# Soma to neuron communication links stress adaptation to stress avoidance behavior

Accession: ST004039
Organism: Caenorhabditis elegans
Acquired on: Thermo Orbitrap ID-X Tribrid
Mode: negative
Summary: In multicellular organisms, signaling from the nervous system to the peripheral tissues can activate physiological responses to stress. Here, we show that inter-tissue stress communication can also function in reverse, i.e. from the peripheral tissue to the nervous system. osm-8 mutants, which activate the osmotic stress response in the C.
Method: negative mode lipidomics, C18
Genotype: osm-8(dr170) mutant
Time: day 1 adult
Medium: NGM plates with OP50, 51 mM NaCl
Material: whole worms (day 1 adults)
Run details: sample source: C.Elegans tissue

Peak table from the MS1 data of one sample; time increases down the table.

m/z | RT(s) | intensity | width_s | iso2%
793.6072 | 612 | 5.7e4 | 8 | -
409.3319 | 612 | 4.7e4 | 91 | -
411.2747 | 612 | 4.3e4 | 17 | -
513.3067 | 612 | 4.2e4 | 24 | -
309.1341 | 612 | 4.1e4 | 43 | -
674.4757 | 613 | 6.2e4 | 14 | -
573.3275 | 613 | 4.1e4 | 37 | -
477.1970 | 613 | 3.8e4 | 23 | -
934.5777 | 615 | 1.6e5 | 11 | -
388.2053 | 615 | 5.7e4 | 403 | -
911.5808 | 615 | 5.0e4 | 8 | -
855.5488 | 615 | 4.7e4 | 6 | -
439.3789 | 615 | 3.9e4 | 53 | -
385.2955 | 616 | 5.7e4 | 88 | -
323.1497 | 616 | 4.3e4 | 20 | -
897.5480 | 618 | 1.4e5 | 8 | -
607.2967 | 618 | 3.8e4 | 14 | -
545.3328 | 618 | 3.5e4 | 35 | -
415.3061 | 619 | 4.0e4 | 14 | -
469.2438 | 619 | 4.0e4 | 55 | -
348.1741 | 619 | 3.4e4 | 11 | -
712.4915 | 621 | 1.6e5 | 12 | -
561.2548 | 621 | 4.1e4 | 34 | -
357.1186 | 621 | 3.6e4 | 29 | -
662.4762 | 622 | 1.2e5 | 8 | -
437.2023 | 622 | 4.6e4 | 15 | -
339.2173 | 622 | 3.7e4 | 18 | -
791.5904 | 624 | 6.5e4 | 8 | -
549.2548 | 624 | 4.6e4 | 26 | -
297.0970 | 624 | 4.0e4 | 14 | -
313.0783 | 626 | 1.4e5 | 11 | -
724.4914 | 626 | 6.8e4 | 11 | -
297.0470 | 626 | 4.2e4 | 8 | -
809.5333 | 627 | 8.6e4 | 8 | -
1030.5963 | 627 | 8.6e4 | 8 | -
869.5642 | 627 | 7.5e4 | 17 | -
849.6194 | 629 | 1.7e5 | 9 | -
760.5122 | 629 | 1.5e5 | 12 | -
547.2389 | 629 | 3.7e4 | 12 | -
605.2805 | 629 | 3.6e4 | 15 | -
